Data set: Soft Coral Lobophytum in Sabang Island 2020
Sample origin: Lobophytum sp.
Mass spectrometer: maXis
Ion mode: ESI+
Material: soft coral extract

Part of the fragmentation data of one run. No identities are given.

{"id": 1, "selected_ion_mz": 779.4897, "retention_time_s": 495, "mz_array": [184.0521, 353.1995, 354.2029, 365.1993, 449.2614, 450.2652, 451.2683, 779.4888], "intensity_array": [4, 20, 4, 6, 100, 32, 5, 59]}

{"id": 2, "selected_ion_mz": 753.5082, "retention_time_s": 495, "mz_array": [184.0519, 317.1972, 319.2154, 339.1832, 340.1853, 361.2653, 393.1974, 465.2566, 466.2608, 467.2729, 468.2754, 469.2808, 485.2839, 750.4813, 751.4928, 753.5084], "intensity_array": [13, 4, 3, 17, 5, 9, 3, 34, 13, 100, 32, 6, 8, 6, 77, 63]}

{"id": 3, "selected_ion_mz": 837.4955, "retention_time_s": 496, "mz_array": [353.1997, 447.2460, 507.2686, 508.2725, 509.2761, 837.4941], "intensity_array": [5, 4, 100, 33, 7, 42]}

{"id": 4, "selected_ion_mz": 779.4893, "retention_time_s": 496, "mz_array": [184.0524, 301.2001, 353.2003, 354.2051, 365.2006, 449.2607, 450.2652, 451.2686, 779.4898], "intensity_array": [11, 3, 21, 5, 6, 100, 30, 5, 49]}

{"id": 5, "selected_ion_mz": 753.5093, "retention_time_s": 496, "mz_array": [184.0528, 319.2133, 339.1841, 361.2641, 465.2550, 467.2724, 468.2762, 469.2809, 485.2867, 751.4918, 753.5088], "intensity_array": [6, 3, 5, 4, 5, 100, 33, 6, 3, 15, 39]}

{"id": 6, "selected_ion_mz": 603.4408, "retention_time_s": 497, "mz_array": [107.0549, 121.0731, 133.0750, 135.0902, 145.0746, 147.0915, 161.1098, 173.1107, 187.1283, 199.1273, 213.1452, 253.1798, 567.4172, 585.4263, 586.4326, 600.4242, 601.4210, 603.4354], "intensity_array": [40, 40, 40, 43, 45, 42, 34, 56, 38, 51, 32, 36, 37, 100, 40, 46, 44, 73]}

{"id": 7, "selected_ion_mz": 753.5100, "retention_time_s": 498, "mz_array": [184.0518, 319.2147, 339.1842, 361.2660, 465.2557, 466.2600, 467.2732, 468.2763, 469.2816, 485.2832, 750.4810, 751.4929, 753.5083], "intensity_array": [7, 5, 4, 9, 13, 5, 100, 31, 6, 12, 5, 20, 41]}

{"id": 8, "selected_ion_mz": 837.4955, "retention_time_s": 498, "mz_array": [184.0519, 353.2025, 447.2457, 448.2532, 449.2667, 507.2697, 508.2736, 509.2767, 777.4744, 778.4745, 779.4915, 837.4946], "intensity_array": [13, 9, 9, 4, 5, 100, 31, 6, 8, 7, 5, 67]}

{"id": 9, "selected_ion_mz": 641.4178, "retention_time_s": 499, "mz_array": [262.2386, 264.2544, 280.2513, 339.1819, 355.1792, 356.1837, 357.1883, 500.4789, 501.4813, 502.4944, 518.4929, 520.5021, 639.4092, 641.4177], "intensity_array": [7, 3, 5, 7, 100, 18, 5, 8, 3, 6, 7, 6, 9, 63]}

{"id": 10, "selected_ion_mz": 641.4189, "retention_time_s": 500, "mz_array": [262.2381, 264.2544, 280.2515, 325.2025, 339.1827, 353.1586, 355.1793, 356.1820, 357.1876, 500.4802, 501.4857, 502.4930, 518.4885, 520.5035, 623.4075, 638.5026, 639.4036, 641.4185], "intensity_array": [11, 3, 4, 4, 9, 4, 82, 20, 5, 14, 5, 9, 13, 8, 5, 3, 24, 100]}

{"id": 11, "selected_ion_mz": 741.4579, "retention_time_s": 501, "mz_array": [135.0902, 184.0522, 307.2154, 491.2573, 492.2623, 555.4956, 556.5009, 697.4076, 738.5615, 739.5146, 741.4568], "intensity_array": [3, 87, 5, 29, 6, 9, 3, 3, 4, 4, 100]}

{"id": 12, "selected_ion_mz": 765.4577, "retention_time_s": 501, "mz_array": [184.0525, 185.0547, 243.0668, 491.2597, 492.2621, 515.2601, 516.2612, 763.4964, 765.4582], "intensity_array": [74, 4, 2, 14, 4, 15, 4, 4, 100]}

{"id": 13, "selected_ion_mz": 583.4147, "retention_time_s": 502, "mz_array": [84.9937, 95.0530, 107.0546, 119.0567, 121.0731, 131.0576, 133.0745, 145.0763, 149.1066, 159.0926, 171.0936, 173.1102, 197.1124, 199.1263, 215.1619, 269.1594, 307.2151, 581.4151], "intensity_array": [41, 51, 43, 42, 52, 39, 37, 67, 57, 42, 38, 55, 39, 42, 37, 100, 90, 69]}

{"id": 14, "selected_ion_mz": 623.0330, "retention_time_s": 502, "mz_array": [269.9222, 289.9299, 309.2096, 331.9434, 339.1835, 340.1878, 351.9501, 353.9495, 393.9639, 413.9708, 415.9677, 455.9829, 475.9901, 477.9854, 540.0038, 541.0086, 558.0131, 623.0320], "intensity_array": [5, 7, 5, 11, 54, 10, 9, 5, 18, 13, 15, 19, 18, 34, 86, 10, 28, 100]}

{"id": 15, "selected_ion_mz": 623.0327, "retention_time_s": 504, "mz_array": [269.9232, 289.9324, 331.9442, 339.1826, 340.1869, 351.9508, 393.9632, 413.9731, 415.9666, 455.9830, 457.9766, 475.9886, 477.9852, 540.0042, 541.0051, 558.0146, 559.0190, 623.0323], "intensity_array": [6, 6, 11, 46, 7, 8, 20, 11, 11, 15, 5, 18, 35, 90, 8, 31, 5, 100]}

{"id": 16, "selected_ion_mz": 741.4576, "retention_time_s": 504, "mz_array": [175.0542, 184.0525, 185.0578, 489.2412, 490.2473, 491.2513, 493.2748, 494.2790, 738.5571, 739.5209, 741.4572], "intensity_array": [4, 100, 4, 13, 4, 4, 13, 3, 5, 6, 96]}

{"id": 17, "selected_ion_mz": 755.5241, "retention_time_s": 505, "mz_array": [104.0759, 184.0524, 361.2648, 362.2666, 465.2626, 466.2662, 467.2717, 468.2823, 485.2835, 486.2875, 487.2895, 752.4974, 753.5114, 755.5237], "intensity_array": [4, 23, 13, 3, 4, 4, 15, 8, 100, 26, 5, 7, 23, 56]}

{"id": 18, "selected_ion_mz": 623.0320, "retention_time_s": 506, "mz_array": [248.9650, 289.9279, 290.9157, 331.9440, 339.1833, 340.1899, 351.9518, 393.9633, 413.9720, 415.9667, 455.9837, 457.9785, 475.9903, 477.9853, 540.0035, 541.0056, 558.0161, 623.0315], "intensity_array": [4, 5, 4, 7, 30, 8, 6, 15, 10, 12, 16, 4, 19, 31, 79, 11, 26, 100]}

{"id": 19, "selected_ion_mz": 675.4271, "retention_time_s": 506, "mz_array": [179.0853, 262.2405, 263.2430, 311.1889, 341.2031, 342.2017, 343.2113, 353.2000, 354.2056, 356.1860, 359.2106, 529.5130, 530.5222, 547.5315, 548.5295, 672.4336, 673.4436, 673.5168], "intensity_array": [20, 25, 21, 17, 50, 38, 25, 20, 25, 14, 14, 36, 16, 34, 14, 100, 80, 16]}

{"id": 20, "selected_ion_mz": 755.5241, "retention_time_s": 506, "mz_array": [104.0758, 184.0524, 361.2665, 362.2713, 467.2709, 468.2787, 485.2834, 486.2863, 487.2920, 752.4963, 753.5089, 755.5240], "intensity_array": [3, 14, 9, 4, 15, 9, 100, 31, 5, 5, 22, 71]}

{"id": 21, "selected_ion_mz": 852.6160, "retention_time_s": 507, "mz_array": [85.0674, 184.0520, 428.3078, 431.2514, 509.2858, 569.3076, 665.5891, 667.6048, 668.6061, 669.6089, 671.5236, 729.4496, 789.4729, 790.4808, 791.4752, 795.5202, 849.4954, 850.5035], "intensity_array": [9, 16, 9, 11, 8, 11, 18, 100, 55, 10, 12, 9, 57, 35, 14, 8, 14, 11]}

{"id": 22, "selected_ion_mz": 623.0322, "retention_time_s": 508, "mz_array": [289.9314, 291.9255, 331.9433, 339.1835, 340.1872, 351.9538, 393.9636, 395.9601, 413.9709, 415.9652, 455.9818, 457.9762, 475.9880, 477.9850, 540.0036, 541.0061, 558.0139, 623.0321], "intensity_array": [4, 4, 8, 27, 5, 4, 14, 3, 8, 9, 11, 3, 13, 23, 70, 7, 21, 100]}

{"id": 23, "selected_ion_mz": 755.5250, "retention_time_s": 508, "mz_array": [104.0754, 184.0518, 361.2653, 362.2665, 466.2603, 467.2720, 468.2781, 469.2856, 485.2838, 486.2882, 487.2941, 752.4942, 753.5088, 755.5239], "intensity_array": [3, 18, 9, 4, 4, 22, 14, 4, 100, 27, 5, 5, 21, 80]}

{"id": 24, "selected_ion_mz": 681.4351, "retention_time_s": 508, "mz_array": [231.1230, 297.1699, 329.1993, 353.1997, 354.2044, 369.1955, 370.1998, 387.2061, 397.1914, 399.2078, 429.2194, 430.2242, 621.4128, 622.4152, 623.4108, 679.4063, 679.4426, 681.4352], "intensity_array": [1, 1, 1, 5, 2, 19, 4, 3, 1, 2, 11, 3, 5, 2, 1, 1, 1, 100]}

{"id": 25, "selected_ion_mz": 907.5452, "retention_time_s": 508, "mz_array": [184.0499, 347.0861, 651.2997, 652.2973, 659.3614, 660.3669, 661.3724, 745.4891, 904.6711, 905.6219, 907.5444], "intensity_array": [1, 1, 3, 1, 6, 2, 1, 2, 1, 1, 100]}

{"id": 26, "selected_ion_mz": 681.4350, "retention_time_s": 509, "mz_array": [213.1113, 297.1735, 329.2018, 353.1999, 354.2043, 369.1954, 370.1980, 387.2054, 399.2065, 429.2207, 430.2231, 621.4136, 622.4182, 623.4174, 625.4169, 679.4290, 679.4605, 681.4349], "intensity_array": [1, 2, 2, 14, 3, 24, 5, 2, 3, 12, 3, 7, 3, 1, 1, 1, 1, 100]}

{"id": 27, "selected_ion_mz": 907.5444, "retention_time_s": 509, "mz_array": [207.9807, 313.2619, 390.0222, 405.1329, 497.3110, 617.4717, 625.4240, 651.2991, 652.2958, 659.3629, 660.3654, 661.3641, 745.4886, 746.4943, 767.4722, 768.4732, 905.5692, 907.5439], "intensity_array": [1, 1, 1, 1, 1, 1, 1, 4, 1, 7, 2, 1, 1, 1, 2, 2, 1, 100]}

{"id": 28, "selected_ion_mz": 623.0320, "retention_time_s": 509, "mz_array": [289.9308, 309.2074, 331.9445, 339.1839, 340.1886, 351.9512, 393.9626, 413.9694, 415.9662, 455.9819, 457.9781, 475.9903, 477.9867, 540.0048, 541.0076, 558.0153, 621.4109, 623.0317], "intensity_array": [4, 4, 7, 53, 9, 6, 15, 12, 10, 14, 5, 15, 32, 76, 10, 22, 4, 100]}

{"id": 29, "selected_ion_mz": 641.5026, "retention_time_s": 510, "mz_array": [109.0718, 260.2225, 261.2273, 262.2371, 280.2503, 327.2203, 334.2999, 339.1822, 341.1991, 355.1794, 388.1982, 498.4642, 499.4690, 500.4775, 516.4745, 517.4785, 518.4864, 639.4142], "intensity_array": [11, 40, 10, 13, 9, 9, 25, 11, 8, 35, 12, 83, 31, 18, 100, 40, 22, 9]}

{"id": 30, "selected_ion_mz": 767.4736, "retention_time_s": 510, "mz_array": [161.1085, 175.1271, 184.0523, 185.0568, 307.2138, 333.2316, 489.2409, 491.2584, 492.2616, 493.2650, 517.2746, 518.2772, 767.4735], "intensity_array": [1, 1, 30, 2, 1, 3, 1, 17, 5, 1, 10, 3, 100]}

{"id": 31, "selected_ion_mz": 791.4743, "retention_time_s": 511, "mz_array": [127.0110, 161.1092, 184.0523, 243.0685, 333.2332, 449.2618, 507.2669, 509.2824, 510.2846, 515.2592, 516.2634, 517.2747, 518.2802, 519.2811, 731.4745, 735.4987, 789.5360, 791.4740], "intensity_array": [1, 1, 18, 2, 1, 1, 1, 1, 1, 15, 4, 13, 4, 1, 1, 1, 1, 100]}

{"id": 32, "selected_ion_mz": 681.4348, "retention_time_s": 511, "mz_array": [339.1854, 351.1866, 353.2005, 354.2054, 369.1959, 397.1884, 399.2074, 400.2097, 429.2182, 621.4127, 625.4183, 679.4474, 681.4340], "intensity_array": [9, 3, 56, 11, 26, 5, 100, 6, 9, 6, 5, 5, 97]}

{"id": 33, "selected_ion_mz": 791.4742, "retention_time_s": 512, "mz_array": [184.0524, 185.0228, 243.0684, 333.2301, 449.2610, 467.2738, 509.2847, 515.2587, 516.2623, 517.2741, 518.2789, 519.2809, 733.5151, 735.5002, 736.5007, 788.5684, 789.5343, 791.4739], "intensity_array": [19, 1, 2, 1, 1, 1, 2, 17, 5, 16, 5, 1, 1, 2, 1, 1, 1, 100]}

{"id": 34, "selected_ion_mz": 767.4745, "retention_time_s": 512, "mz_array": [161.1091, 184.0523, 185.0547, 331.2184, 333.2333, 491.2589, 492.2641, 517.2744, 518.2796, 767.4739], "intensity_array": [2, 72, 3, 2, 5, 19, 5, 12, 4, 100]}

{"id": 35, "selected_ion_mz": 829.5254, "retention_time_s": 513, "mz_array": [104.0762, 121.0734, 132.0738, 133.0741, 159.0925, 161.1080, 184.0524, 241.1782, 259.1897, 331.2150, 332.2192, 333.2319, 334.2368, 513.3387, 767.4803, 768.4945, 826.5538, 827.5078], "intensity_array": [6, 7, 6, 9, 11, 17, 100, 10, 8, 20, 6, 37, 11, 10, 6, 8, 8, 13]}

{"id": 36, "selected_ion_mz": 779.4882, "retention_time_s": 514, "mz_array": [184.0522, 353.1999, 354.2029, 449.2614, 450.2650, 451.2711, 779.4889], "intensity_array": [6, 26, 7, 62, 20, 5, 100]}

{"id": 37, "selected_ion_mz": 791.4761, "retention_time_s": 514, "mz_array": [104.0760, 184.0525, 449.2632, 507.2687, 509.2833, 515.2574, 517.2750, 733.5048, 735.5042, 788.5726, 789.5463, 791.4756], "intensity_array": [4, 100, 6, 10, 11, 7, 7, 3, 7, 6, 4, 54]}

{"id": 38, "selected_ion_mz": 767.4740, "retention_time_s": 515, "mz_array": [184.0524, 185.0563, 491.2573, 709.5164, 767.4742], "intensity_array": [100, 4, 4, 3, 27]}

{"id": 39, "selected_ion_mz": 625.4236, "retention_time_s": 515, "mz_array": [339.1836, 340.1873, 393.9649, 475.9894, 477.9843, 540.0043, 558.0150, 622.0288, 623.0316, 625.4228], "intensity_array": [19, 5, 3, 3, 6, 14, 5, 100, 24, 21]}

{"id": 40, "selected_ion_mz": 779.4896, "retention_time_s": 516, "mz_array": [184.0522, 301.2016, 353.1994, 354.2049, 447.2459, 449.2609, 450.2670, 451.2762, 467.2702, 468.2816, 519.4961, 679.4035, 680.4024, 776.6055, 776.6558, 777.4739, 777.5961, 779.4877], "intensity_array": [30, 3, 33, 7, 5, 69, 20, 14, 10, 3, 3, 5, 3, 4, 5, 8, 3, 100]}

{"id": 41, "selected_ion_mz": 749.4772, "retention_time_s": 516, "mz_array": [184.0523, 185.0565, 303.2063, 321.3046, 339.1836, 340.1869, 361.2656, 392.2845, 433.2668, 434.2700, 746.6085, 747.6058, 749.4775], "intensity_array": [50, 4, 2, 2, 28, 6, 3, 2, 11, 4, 3, 2, 100]}

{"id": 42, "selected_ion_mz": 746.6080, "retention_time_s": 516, "mz_array": [184.0522, 185.0542, 339.1832, 340.1856, 433.2646, 434.2690, 746.6086], "intensity_array": [100, 7, 46, 8, 20, 5, 6]}

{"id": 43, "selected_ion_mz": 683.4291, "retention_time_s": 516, "mz_array": [129.9754, 147.9886, 351.1845, 352.1885, 353.2000, 354.2044, 355.1801, 367.1769, 369.1961, 399.2083, 429.2195, 556.4715, 574.4793, 575.4825, 681.4337, 681.4950, 681.5788, 683.4310], "intensity_array": [8, 8, 7, 7, 66, 23, 7, 6, 6, 10, 6, 15, 20, 9, 33, 20, 5, 100]}

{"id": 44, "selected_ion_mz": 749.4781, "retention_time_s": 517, "mz_array": [184.0522, 185.0565, 303.2051, 321.3042, 339.1835, 340.1869, 361.2638, 433.2661, 434.2708, 746.6058, 747.6171, 749.4776], "intensity_array": [36, 2, 2, 2, 38, 7, 3, 16, 5, 2, 1, 100]}

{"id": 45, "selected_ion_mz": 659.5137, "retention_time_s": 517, "mz_array": [126.0026, 245.2097, 262.2386, 263.2413, 278.2350, 292.2511, 296.2474, 297.2499, 350.2958, 486.4644, 498.4630, 516.4754, 517.4792, 518.4811, 534.4852, 535.4885, 536.4915, 657.4440], "intensity_array": [5, 5, 62, 14, 4, 5, 15, 4, 4, 7, 6, 79, 30, 5, 100, 39, 8, 6]}

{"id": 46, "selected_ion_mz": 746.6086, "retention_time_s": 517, "mz_array": [184.0522, 185.0555, 339.1837, 340.1885, 433.2659, 434.2703, 746.6070], "intensity_array": [100, 6, 38, 6, 19, 5, 5]}

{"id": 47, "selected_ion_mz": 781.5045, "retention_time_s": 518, "mz_array": [184.0529, 185.0562, 353.2003, 354.2041, 355.2054, 449.2633, 450.2656, 451.2784, 452.2894, 467.2834, 524.1597, 527.2955, 528.2991, 778.4790, 779.3950, 779.4880, 779.5901, 781.5058], "intensity_array": [36, 4, 36, 8, 3, 35, 12, 19, 5, 5, 3, 19, 5, 4, 2, 67, 4, 100]}

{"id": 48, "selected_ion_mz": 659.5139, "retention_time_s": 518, "mz_array": [137.0327, 245.2115, 262.2382, 263.2420, 274.2388, 278.2354, 292.2523, 296.2462, 350.2960, 486.4621, 498.4630, 516.4748, 517.4785, 518.4815, 534.4856, 535.4889, 536.4937, 641.5032], "intensity_array": [3, 5, 70, 14, 4, 4, 5, 17, 6, 7, 6, 80, 30, 5, 100, 38, 7, 3]}

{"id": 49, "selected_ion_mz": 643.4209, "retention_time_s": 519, "mz_array": [262.2388, 264.2523, 280.2482, 327.1460, 339.1819, 355.1766, 387.1693, 498.4636, 500.4788, 501.4811, 502.4971, 516.4748, 518.4895, 519.4964, 520.5043, 522.5223, 641.4171, 643.4197], "intensity_array": [11, 7, 5, 17, 5, 5, 12, 6, 13, 5, 7, 11, 12, 5, 8, 8, 13, 100]}

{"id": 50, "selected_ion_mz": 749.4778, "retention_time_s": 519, "mz_array": [184.0523, 185.0554, 339.1837, 340.1879, 361.2646, 433.2661, 434.2697, 461.2255, 746.6046, 747.4615, 747.6149, 749.4761], "intensity_array": [100, 8, 34, 8, 4, 28, 8, 7, 7, 8, 4, 80]}

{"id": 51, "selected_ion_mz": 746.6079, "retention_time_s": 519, "mz_array": [184.0522, 185.0554, 339.1829, 340.1869, 433.2644, 434.2684, 461.2256, 743.4736, 744.4758, 746.6058], "intensity_array": [100, 6, 32, 5, 26, 6, 10, 4, 3, 6]}

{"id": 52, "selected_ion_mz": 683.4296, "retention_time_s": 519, "mz_array": [129.9757, 137.0329, 147.9880, 351.1836, 352.1891, 353.1996, 354.2042, 355.2094, 399.2073, 428.2366, 429.2234, 556.4688, 557.4723, 574.4805, 575.4850, 681.4296, 681.4941, 683.4289], "intensity_array": [8, 6, 15, 4, 5, 100, 24, 7, 7, 13, 5, 43, 16, 42, 14, 17, 52, 79]}

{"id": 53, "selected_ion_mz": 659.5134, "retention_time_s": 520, "mz_array": [126.0034, 245.2095, 262.2385, 263.2421, 274.2394, 278.2350, 292.2510, 296.2463, 350.2959, 486.4639, 498.4644, 516.4749, 517.4785, 518.4829, 534.4849, 535.4887, 536.4927, 657.4369], "intensity_array": [4, 7, 75, 17, 5, 4, 5, 19, 6, 8, 7, 88, 31, 6, 100, 38, 7, 6]}

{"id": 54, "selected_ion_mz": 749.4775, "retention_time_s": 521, "mz_array": [184.0525, 185.0564, 339.1830, 340.1863, 341.1898, 361.2666, 433.2658, 434.2705, 435.2737, 461.2268, 746.6064, 747.4637, 747.6108, 749.4772], "intensity_array": [30, 2, 44, 9, 2, 1, 28, 9, 1, 3, 1, 4, 1, 100]}

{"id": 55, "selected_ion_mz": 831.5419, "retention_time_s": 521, "mz_array": [119.0568, 131.0587, 133.0739, 147.0926, 149.1080, 159.0929, 161.1091, 171.0945, 173.1101, 175.1262, 184.0520, 241.1784, 259.1903, 333.2320, 334.2363, 335.2422, 609.4547, 829.5277], "intensity_array": [8, 4, 7, 6, 6, 9, 18, 4, 7, 15, 33, 19, 24, 100, 22, 5, 6, 8]}

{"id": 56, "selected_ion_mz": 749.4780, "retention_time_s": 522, "mz_array": [184.0522, 185.0553, 339.1834, 340.1871, 361.2652, 431.2496, 433.2653, 434.2702, 461.2248, 746.6105, 747.4612, 747.6116, 749.4773], "intensity_array": [44, 3, 52, 11, 2, 5, 17, 5, 5, 2, 25, 2, 100]}

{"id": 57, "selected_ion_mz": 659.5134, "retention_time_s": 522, "mz_array": [245.2101, 262.2386, 263.2412, 278.2347, 292.2516, 296.2466, 350.2961, 369.1950, 429.2176, 486.4643, 498.4640, 516.4752, 517.4782, 518.4806, 534.4855, 535.4890, 536.4927, 657.4343], "intensity_array": [5, 67, 13, 5, 4, 18, 7, 14, 7, 7, 8, 85, 33, 7, 100, 38, 8, 72]}

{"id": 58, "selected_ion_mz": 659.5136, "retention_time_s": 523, "mz_array": [245.2119, 262.2389, 263.2410, 274.2398, 296.2463, 350.2963, 355.1788, 369.1952, 429.2188, 486.4644, 498.4636, 516.4751, 517.4780, 518.4838, 534.4857, 535.4897, 536.4929, 657.4356], "intensity_array": [6, 76, 13, 5, 19, 7, 13, 9, 5, 8, 8, 88, 33, 7, 100, 42, 7, 45]}

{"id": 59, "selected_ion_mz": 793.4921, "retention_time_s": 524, "mz_array": [184.0523, 185.0551, 491.2588, 507.2705, 509.2838, 517.2754, 527.2962, 528.3001, 793.4909], "intensity_array": [100, 4, 7, 6, 4, 5, 21, 4, 60]}

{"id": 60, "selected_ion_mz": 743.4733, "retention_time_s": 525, "mz_array": [184.0523, 185.0560, 309.2300, 339.1833, 491.2582, 493.2733, 494.2771, 495.2853, 538.3568, 740.5012, 741.4838, 743.4729], "intensity_array": [83, 4, 3, 11, 13, 12, 3, 3, 4, 5, 4, 100]}

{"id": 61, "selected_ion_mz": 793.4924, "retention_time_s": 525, "mz_array": [184.0524, 185.0557, 507.2689, 508.2738, 527.2966, 528.2983, 793.4946], "intensity_array": [100, 4, 8, 3, 20, 3, 28]}

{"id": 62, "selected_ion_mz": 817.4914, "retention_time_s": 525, "mz_array": [146.9568, 184.0520, 353.1989, 431.2520, 515.2596, 543.2882, 591.4955, 613.5580, 635.5354, 636.5395, 759.5342, 760.5369, 761.4793, 761.5455, 762.4856, 814.5312, 815.5485, 817.4915], "intensity_array": [8, 100, 11, 11, 12, 13, 9, 5, 11, 6, 34, 14, 14, 6, 7, 9, 7, 61]}

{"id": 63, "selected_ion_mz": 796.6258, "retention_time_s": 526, "mz_array": [184.0524, 185.0558, 507.2692, 527.2959, 528.3003, 793.5020, 794.5035, 796.6257], "intensity_array": [100, 6, 7, 16, 5, 8, 5, 8]}

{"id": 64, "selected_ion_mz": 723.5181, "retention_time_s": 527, "mz_array": [104.0774, 135.0912, 137.0351, 147.0928, 175.0523, 184.0526, 185.0565, 215.1638, 313.2636, 451.2766, 467.2719, 468.2804, 585.5231, 586.5312, 720.4924, 720.5907, 721.5021, 723.5188], "intensity_array": [2, 2, 4, 2, 3, 20, 2, 2, 5, 7, 14, 6, 4, 3, 8, 3, 10, 100]}

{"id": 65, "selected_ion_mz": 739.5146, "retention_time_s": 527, "mz_array": [182.0367, 184.0523, 263.1473, 264.1513, 361.2647, 449.2611, 450.2656, 451.2691, 465.2591, 483.2712, 537.3502, 613.5554, 614.5587, 721.5065, 722.5106, 736.5031, 737.5035, 739.5132], "intensity_array": [12, 48, 62, 10, 24, 54, 54, 15, 10, 20, 12, 14, 9, 18, 9, 100, 55, 75]}

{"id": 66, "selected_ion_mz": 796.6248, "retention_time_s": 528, "mz_array": [184.0524, 185.0558, 527.2956, 528.3000, 793.5004, 796.6260], "intensity_array": [100, 6, 18, 5, 4, 8]}

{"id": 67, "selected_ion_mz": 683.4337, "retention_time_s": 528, "mz_array": [137.0330, 175.0533, 353.1998, 354.2036, 355.2107, 369.1962, 370.1993, 429.2203, 556.4733, 574.4812, 623.4302, 681.4928, 683.4373], "intensity_array": [5, 6, 74, 18, 3, 7, 2, 5, 3, 4, 3, 5, 100]}

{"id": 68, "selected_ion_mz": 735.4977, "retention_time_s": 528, "mz_array": [184.0525, 361.2661, 369.1948, 370.2000, 429.2191, 449.2617, 450.2650, 451.2736, 673.4445, 733.4667, 735.4924], "intensity_array": [9, 4, 16, 3, 7, 29, 9, 4, 4, 100, 28]}

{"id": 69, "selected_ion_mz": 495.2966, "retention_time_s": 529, "mz_array": [139.0478, 154.9379, 173.1125, 186.9804, 193.0625, 215.0015, 224.1876, 237.0943, 242.1746, 307.1122, 313.2620, 348.2797, 437.2143, 492.4563, 493.2011, 493.2419, 493.2801, 495.2958], "intensity_array": [3, 3, 3, 3, 3, 3, 10, 4, 24, 3, 3, 3, 4, 3, 4, 3, 3, 100]}

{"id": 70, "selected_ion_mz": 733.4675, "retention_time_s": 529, "mz_array": [184.0522, 203.1612, 297.1735, 321.3060, 329.2011, 361.2632, 369.1953, 370.1997, 371.2050, 387.2073, 428.3682, 429.2198, 430.2233, 449.2607, 450.2666, 673.4464, 674.4500, 733.4676], "intensity_array": [5, 1, 1, 1, 1, 1, 20, 5, 1, 2, 1, 10, 3, 4, 1, 5, 2, 100]}

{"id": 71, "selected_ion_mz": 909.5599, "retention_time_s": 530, "mz_array": [313.2625, 653.3117, 654.3170, 659.3614, 660.3683, 747.5008, 769.4924, 909.5596], "intensity_array": [1, 3, 1, 7, 2, 1, 1, 100]}

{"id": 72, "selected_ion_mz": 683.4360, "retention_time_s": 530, "mz_array": [147.9871, 175.0530, 353.1995, 354.2033, 355.2056, 369.1970, 429.2172, 556.4689, 574.4816, 623.4252, 625.4398, 626.4457, 681.4156, 681.4930, 683.4415], "intensity_array": [3, 3, 73, 18, 5, 14, 6, 6, 4, 4, 6, 3, 8, 9, 100]}

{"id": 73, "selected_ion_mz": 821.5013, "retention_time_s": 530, "mz_array": [146.9567, 184.0524, 353.2001, 354.2036, 431.2502, 759.5303, 760.5375, 761.4778, 762.4820, 763.4865, 818.6080, 819.6083, 821.4994], "intensity_array": [4, 17, 26, 6, 11, 8, 5, 100, 58, 14, 6, 5, 20]}

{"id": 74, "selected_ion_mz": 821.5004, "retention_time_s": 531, "mz_array": [146.9565, 184.0524, 353.1999, 354.2032, 431.2487, 517.2723, 613.5546, 635.5379, 759.5333, 760.5394, 761.4781, 762.4822, 763.4882, 764.4841, 818.6068, 819.5061, 819.6110, 821.5002], "intensity_array": [6, 31, 32, 6, 11, 4, 3, 7, 19, 12, 100, 58, 15, 3, 13, 18, 9, 19]}
